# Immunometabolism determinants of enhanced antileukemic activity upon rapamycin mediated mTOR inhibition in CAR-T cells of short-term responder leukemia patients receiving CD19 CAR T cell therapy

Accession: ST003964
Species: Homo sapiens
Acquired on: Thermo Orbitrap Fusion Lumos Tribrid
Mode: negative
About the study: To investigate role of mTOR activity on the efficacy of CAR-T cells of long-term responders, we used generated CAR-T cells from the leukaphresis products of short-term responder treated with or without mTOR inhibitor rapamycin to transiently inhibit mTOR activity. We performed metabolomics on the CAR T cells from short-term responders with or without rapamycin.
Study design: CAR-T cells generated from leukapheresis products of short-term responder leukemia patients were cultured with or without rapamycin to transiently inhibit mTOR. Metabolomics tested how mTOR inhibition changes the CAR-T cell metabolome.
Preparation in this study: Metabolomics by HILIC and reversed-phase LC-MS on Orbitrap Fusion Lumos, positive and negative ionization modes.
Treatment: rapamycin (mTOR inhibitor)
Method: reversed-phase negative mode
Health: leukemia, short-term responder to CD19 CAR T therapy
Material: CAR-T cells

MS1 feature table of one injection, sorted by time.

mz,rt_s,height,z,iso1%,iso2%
491.0333,821,5.1e5,-,-,-
503.0334,821,3.9e5,-,-,-
497.0427,821,3.6e5,-,-,-
531.0462,821,3.3e5,-,-,-
497.0608,821,2.9e5,-,-,-
516.9927,821,2.2e5,-,-,-
513.0359,821,5.3e5,-,-,-
477.0369,821,4.5e5,-,-,-
373.0293,821,1.6e5,-,-,-
473.0240,822,5.6e5,-,-,-
412.9862,822,4.0e5,-,-,-
577.0495,822,2.4e5,-,-,-
474.9826,822,2.3e5,-,-,-
593.0246,822,2.2e5,-,-,-
311.2230,822,6.1e5,-,-,-
515.0514,822,4.0e5,-,-,-
525.0555,822,2.9e5,-,-,-
178.9933,822,1.8e5,-,-,-
459.0271,823,5.4e5,-,-,-
557.0240,823,5.1e5,-,-,-
599.0344,823,3.6e5,-,-,-
617.0245,823,3.3e5,-,-,-
487.0399,823,3.1e5,-,-,-
661.0308,823,2.1e5,-,-,-
299.2230,823,4.0e5,-,-,-
261.0156,823,1.8e5,-,-,-
609.0380,824,2.5e5,-,-,-
391.2854,824,2.2e5,-,-,-
517.0487,824,2.1e5,-,-,-
802.5607,824,1.7e5,-,-,-
404.9988,825,5.8e5,-,-,-
505.0492,825,2.5e5,-,-,-
603.0470,825,2.3e5,-,-,-
341.0229,825,1.9e5,-,-,-
457.0110,825,6.5e5,-,-,-
491.0145,825,6.2e5,-,-,-
464.9986,825,6.2e5,-,-,-
471.0267,825,5.1e5,-,-,-
277.1443,825,3.7e5,-,-,-
492.9925,825,3.1e5,-,-,-
518.9893,825,2.4e5,-,-,-
447.0641,825,2.3e5,-,-,-
469.0110,826,7.1e5,-,-,-
511.0203,826,6.9e5,-,-,-
483.0271,826,5.7e5,-,-,-
521.0238,826,4.8e5,-,-,-
499.0399,826,4.6e5,-,-,-
282.0981,826,4.3e5,-,-,-
515.0331,826,4.2e5,-,-,-
524.9986,826,3.7e5,-,-,-
481.0492,826,3.2e5,-,-,-
571.0011,826,3.2e5,-,-,-
450.9829,826,2.8e5,-,-,-
557.0622,826,2.2e5,-,-,-
605.0249,826,2.2e5,-,-,-
517.0108,826,5.9e5,-,-,-
531.0266,826,5.9e5,-,-,-
489.0174,826,5.8e5,-,-,-
436.9863,826,3.3e5,-,-,-
527.0517,826,2.9e5,-,-,-
278.9874,826,2.2e5,-,-,-
470.9887,827,4.3e5,-,-,-
315.2543,827,3.9e5,-,-,-
538.9953,827,3.4e5,-,-,-
535.0396,827,3.1e5,-,-,-
438.9830,827,2.6e5,-,-,-
545.0624,827,2.4e5,-,-,-
251.0115,827,1.9e5,-,-,-
509.0047,827,5.3e5,-,-,-
539.0147,827,4.2e5,-,-,-
555.0461,827,2.7e5,-,-,-
484.9861,827,2.1e5,-,-,-
507.0648,827,1.9e5,-,-,-
465.0547,828,3.8e5,-,-,-
506.9889,828,3.5e5,-,-,-
631.0407,828,2.6e5,-,-,-
549.0371,829,4.1e5,-,-,-
283.1913,829,3.9e5,-,-,-
547.0404,829,2.6e5,-,-,-
327.2179,829,1.8e5,-,-,-
376.9853,829,4.6e5,-,-,-
555.0276,829,3.7e5,-,-,-
519.0461,829,2.2e5,-,-,-
474.2859,829,1.8e5,-,-,-
545.0427,830,3.6e5,-,-,-
625.0499,830,3.0e5,-,-,-
597.0555,830,2.6e5,-,-,-
530.9890,830,2.4e5,-,-,-
402.9831,830,2.0e5,-,-,-
562.9947,830,3.0e5,-,-,-
287.2228,830,2.0e5,-,-,-
537.0556,830,1.7e5,-,-,-
275.1651,831,3.4e5,-,-,-
524.2782,831,2.0e5,-,-,-
547.0581,831,3.3e5,-,-,-
575.0530,831,3.0e5,-,-,-
516.9922,831,2.5e5,-,-,-
529.0671,831,2.3e5,-,-,-
243.1602,831,1.7e5,-,-,-
511.0759,831,1.6e5,-,-,-
593.0239,832,3.1e5,-,-,-
537.0373,832,3.1e5,-,-,-
545.0620,832,2.1e5,-,-,-
662.3315,833,5.8e5,-,-,-
565.0307,833,2.9e5,-,-,-
595.0399,833,2.5e5,-,-,-
277.0092,833,2.4e5,-,-,-
496.9857,833,2.1e5,-,-,-
542.9890,833,2.1e5,-,-,-
176.9978,833,2.0e5,-,-,-
486.9824,833,2.0e5,-,-,-
593.0045,833,1.8e5,-,-,-
560.9982,834,2.4e5,-,-,-
639.0275,834,2.2e5,-,-,-
273.1342,834,2.1e5,-,-,-
415.0575,834,1.6e5,-,-,-
529.0108,834,6.3e5,-,-,-
487.0016,834,5.3e5,-,-,-
575.0337,834,3.1e5,-,-,-
587.0341,834,2.7e5,-,-,-
559.0204,835,4.8e5,-,-,-
291.1602,835,4.0e5,-,-,-
571.0207,835,3.6e5,-,-,-
603.0080,835,3.2e5,-,-,-
503.0518,835,2.2e5,-,-,-
557.0047,835,3.3e5,-,-,-
631.0199,835,2.2e5,-,-,-
218.9882,835,1.7e5,-,-,-
543.0271,836,4.8e5,-,-,-
533.0238,836,4.5e5,-,-,-
525.0363,836,4.0e5,-,-,-
535.0013,836,4.0e5,-,-,-
609.0172,836,3.6e5,-,-,-
422.9897,836,3.6e5,-,-,-
118.9269,836,3.5e5,-,-,-
550.9951,836,3.0e5,-,-,-
647.0518,836,2.3e5,-,-,-
581.0235,837,4.2e5,-,-,-
523.0397,837,3.5e5,-,-,-
649.0312,837,3.0e5,-,-,-
315.2542,837,2.7e5,-,-,-
621.0377,837,2.7e5,-,-,-
549.0171,837,6.0e5,-,-,-
473.2822,837,5.3e5,-,-,-
454.9955,837,4.3e5,-,-,-
563.0329,837,4.0e5,-,-,-
591.0274,837,3.5e5,-,-,-
553.0304,837,3.5e5,-,-,-
613.0299,837,3.3e5,-,-,-
665.0424,837,3.2e5,-,-,-
623.0336,837,2.7e5,-,-,-
605.0436,838,2.5e5,-,-,-
569.0433,838,2.1e5,-,-,-
523.0209,839,4.8e5,-,-,-
541.0303,839,4.7e5,-,-,-
325.2386,839,4.3e5,-,-,-
505.0307,839,4.2e5,-,-,-
573.0368,839,3.9e5,-,-,-
331.9291,839,3.9e5,-,-,-
482.9889,839,3.5e5,-,-,-
581.0437,839,3.4e5,-,-,-
643.0403,839,3.2e5,-,-,-
333.9262,839,2.9e5,-,-,-
625.0500,839,2.3e5,-,-,-
613.0500,839,2.2e5,-,-,-
547.0013,840,4.4e5,-,-,-
607.0212,840,2.9e5,-,-,-
494.9890,840,2.7e5,-,-,-
518.9888,840,2.6e5,-,-,-
557.0428,840,2.4e5,-,-,-
307.0188,840,2.3e5,-,-,-
265.0100,840,2.1e5,-,-,-
595.0011,840,2.0e5,-,-,-
331.0197,840,2.0e5,-,-,-
711.0266,840,2.0e5,-,-,-
635.0146,840,3.3e5,-,-,-
657.0179,840,2.1e5,-,-,-
707.0512,840,2.0e5,-,-,-
131.0350,840,1.7e5,-,-,-
271.2277,841,5.7e5,-,-,-
526.9951,841,3.3e5,-,-,-
277.1442,841,3.0e5,-,-,-
563.0528,841,2.8e5,-,-,-
540.9918,841,2.6e5,-,-,-
725.0416,841,2.2e5,-,-,-
605.0243,842,2.7e5,-,-,-
552.9917,842,2.0e5,-,-,-
426.9829,842,2.6e5,-,-,-
569.0040,842,2.1e5,-,-,-
567.0073,843,4.3e5,-,-,-
283.1913,843,4.3e5,-,-,-
645.0363,843,3.1e5,-,-,-
561.0172,844,4.5e5,-,-,-
599.0138,844,3.5e5,-,-,-
559.0014,844,3.4e5,-,-,-
579.0074,844,3.4e5,-,-,-
603.0275,844,2.8e5,-,-,-
548.9982,844,2.7e5,-,-,-
581.0047,844,2.5e5,-,-,-
595.0011,844,2.3e5,-,-,-
629.0608,844,1.9e5,-,-,-
519.0459,844,1.8e5,-,-,-
647.0513,844,2.5e5,-,-,-
609.0375,844,2.3e5,-,-,-
585.0369,845,3.1e5,-,-,-
507.0453,845,1.9e5,-,-,-
460.9861,845,1.9e5,-,-,-
514.9951,846,3.9e5,-,-,-
605.0043,846,2.8e5,-,-,-
390.9821,846,2.5e5,-,-,-
639.0279,846,2.5e5,-,-,-
542.9888,846,1.8e5,-,-,-
711.0270,846,2.8e5,-,-,-
504.9921,846,2.7e5,-,-,-
299.2228,846,2.7e5,-,-,-
631.0406,847,2.7e5,-,-,-
641.0236,847,2.6e5,-,-,-
715.0384,847,2.5e5,-,-,-
414.9827,847,2.0e5,-,-,-
584.9973,848,2.6e5,-,-,-
306.9824,848,2.3e5,-,-,-
536.9984,849,2.7e5,-,-,-
607.0404,849,1.8e5,-,-,-
637.0107,850,2.5e5,-,-,-
621.0376,850,1.9e5,-,-,-
328.9038,850,1.7e5,-,-,-
236.9792,850,1.6e5,-,-,-
383.2802,850,5.3e5,-,-,-
569.0434,851,1.8e5,-,-,-
805.5794,852,4.0e5,-,-,-
551.0144,852,3.7e5,-,-,-
852.5752,852,3.4e5,-,-,-
675.0461,852,3.3e5,-,-,-
589.0111,852,3.1e5,-,-,-
611.0135,852,3.0e5,-,-,-
572.9978,852,2.7e5,-,-,-
627.0075,852,1.9e5,-,-,-
455.0335,852,1.8e5,-,-,-
585.0367,852,1.8e5,-,-,-
427.0395,852,1.8e5,-,-,-
748.5689,853,3.4e5,-,-,-
118.9268,853,3.4e5,-,-,-
269.2121,853,2.8e5,-,-,-
693.0366,853,2.7e5,-,-,-
669.0171,853,2.3e5,-,-,-
579.0646,853,2.2e5,-,-,-
562.9945,853,2.1e5,-,-,-
597.0557,853,2.4e5,-,-,-
527.0513,853,1.9e5,-,-,-
290.9382,854,3.1e5,-,-,-
409.0300,854,2.0e5,-,-,-
375.0259,854,1.7e5,-,-,-
683.0327,854,3.0e5,-,-,-
631.0198,854,2.4e5,-,-,-
657.0558,854,2.0e5,-,-,-
342.9830,854,1.9e5,-,-,-
560.9979,855,2.5e5,-,-,-
621.0372,855,1.9e5,-,-,-
663.0253,855,1.9e5,-,-,-
197.0031,855,1.6e5,-,-,-
223.0284,855,4.8e5,-,-,-
216.8537,855,2.9e5,-,-,-
591.0079,855,2.7e5,-,-,-
635.0146,855,2.1e5,-,-,-
564.9912,855,1.9e5,-,-,-
265.0101,855,1.8e5,-,-,-
647.0513,855,1.8e5,-,-,-
218.9884,855,1.8e5,-,-,-
595.0399,856,2.6e5,-,-,-
541.0495,856,1.6e5,-,-,-
621.0170,857,2.2e5,-,-,-
627.0276,857,2.3e5,-,-,-
508.9852,857,2.1e5,-,-,-
355.2854,858,3.2e5,-,-,-
528.9918,858,2.4e5,-,-,-
258.9814,858,1.8e5,-,-,-
472.9858,858,1.7e5,-,-,-
118.9265,859,3.3e5,-,-,-
192.9894,859,1.7e5,-,-,-
649.0314,860,2.3e5,-,-,-
575.0531,860,2.2e5,-,-,-
194.9058,860,2.1e5,-,-,-
260.9162,860,1.7e5,-,-,-
826.5603,860,3.1e5,-,-,-
697.0474,860,2.3e5,-,-,-
593.0046,860,2.0e5,-,-,-
502.2942,861,3.3e5,-,-,-
609.0375,861,2.0e5,-,-,-
257.0030,861,1.9e5,-,-,-
631.0406,861,1.8e5,-,-,-
569.0042,862,2.8e5,-,-,-
716.5239,862,2.4e5,-,-,-
657.0561,862,2.1e5,-,-,-
229.0093,862,2.1e5,-,-,-
583.0203,862,2.1e5,-,-,-
653.0439,862,1.9e5,-,-,-
635.0149,862,1.7e5,-,-,-
371.2802,862,4.3e5,-,-,-
528.2732,862,3.1e5,-,-,-
353.2698,863,3.0e5,-,-,-
496.9857,864,1.9e5,-,-,-
118.9265,865,3.7e5,-,-,-
525.0555,865,2.2e5,-,-,-
637.0111,865,2.1e5,-,-,-
588.3314,865,2.0e5,-,-,-
725.0432,865,1.9e5,-,-,-
299.1500,865,1.9e5,-,-,-
421.0296,865,1.8e5,-,-,-
403.1976,865,1.7e5,-,-,-
526.2939,865,3.5e5,-,-,-
855.5944,865,3.4e5,-,-,-
192.9288,868,6.3e5,-,-,-
341.2698,868,3.9e5,-,-,-
573.0371,868,2.3e5,-,-,-
373.1452,868,2.1e5,-,-,-
584.9975,868,1.8e5,-,-,-
853.5800,868,1.6e5,-,-,-
552.9919,868,1.5e5,-,-,-
423.0273,868,1.4e5,-,-,-
667.0221,869,1.6e5,-,-,-
854.5907,869,6.2e5,-,-,-
751.5472,869,4.5e5,-,-,-
802.5602,869,3.0e5,-,-,-
282.9811,869,1.8e5,-,-,-
424.9869,869,1.8e5,-,-,-
743.5428,870,1.6e5,-,-,-
258.9814,870,1.6e5,-,-,-
842.5547,871,4.2e5,-,-,-
719.5348,871,2.7e5,-,-,-
395.0332,871,1.8e5,-,-,-
241.1082,871,1.8e5,-,-,-
631.0412,871,1.6e5,-,-,-
725.0413,871,2.2e5,-,-,-
260.9162,871,1.9e5,-,-,-
329.1606,871,1.6e5,-,-,-
525.0555,871,1.5e5,-,-,-
416.3384,872,2.8e5,-,-,-
627.0279,872,2.1e5,-,-,-
647.0515,872,1.9e5,-,-,-
553.0305,872,1.8e5,-,-,-
266.1512,872,1.7e5,-,-,-
118.9268,872,3.7e5,-,-,-
603.0078,872,2.1e5,-,-,-
128.9968,872,1.6e5,-,-,-
178.9934,872,1.5e5,-,-,-
631.0201,873,2.1e5,-,-,-
243.0058,873,1.9e5,-,-,-
745.5553,873,1.9e5,-,-,-
635.0145,873,1.7e5,-,-,-
155.0714,873,1.6e5,-,-,-
129.9363,873,2.8e5,-,-,-
411.3119,873,2.1e5,-,-,-
333.1556,873,2.0e5,-,-,-
277.0095,873,1.6e5,-,-,-
146.9233,874,5.2e5,-,-,-
146.9386,874,3.2e5,-,-,-
843.5580,874,1.9e5,-,-,-
102.9336,874,1.8e5,-,-,-
315.2543,874,1.7e5,-,-,-
541.0501,874,1.6e5,-,-,-
595.0402,874,1.5e5,-,-,-
165.0409,875,4.9e5,-,-,-
583.0204,875,1.8e5,-,-,-
173.9262,876,3.7e5,-,-,-
495.0458,876,1.8e5,-,-,-
613.0305,876,1.8e5,-,-,-
441.0365,876,1.6e5,-,-,-
194.9243,876,2.8e5,-,-,-
395.0330,876,1.8e5,-,-,-
257.1031,876,1.7e5,-,-,-
830.5913,877,4.7e5,-,-,-
744.5540,877,2.9e5,-,-,-
369.3009,877,2.6e5,-,-,-
639.0282,877,1.9e5,-,-,-
637.0107,877,1.8e5,-,-,-
482.9894,877,1.5e5,-,-,-
478.2939,877,6.4e5,-,-,-
645.0175,877,1.7e5,-,-,-
715.0382,877,1.7e5,-,-,-
299.1500,877,1.5e5,-,-,-
343.1401,878,2.3e5,-,-,-
521.0432,879,1.5e5,-,-,-
299.2593,879,5.6e5,-,-,-
828.5749,879,2.9e5,-,-,-
388.9858,879,1.5e5,-,-,-
571.0013,879,1.5e5,-,-,-
269.2121,880,1.6e5,-,-,-
253.0102,880,1.5e5,-,-,-
333.1557,880,2.0e5,-,-,-
448.9865,880,1.9e5,-,-,-
609.0381,880,1.7e5,-,-,-
266.1511,880,1.7e5,-,-,-
381.3011,880,1.7e5,-,-,-
827.5627,880,1.5e5,-,-,-
367.2852,881,5.6e5,-,-,-
669.0174,881,2.0e5,-,-,-
199.0976,881,1.5e5,-,-,-
423.0272,882,1.6e5,-,-,-
223.0199,882,1.6e5,-,-,-
569.0042,882,1.4e5,-,-,-
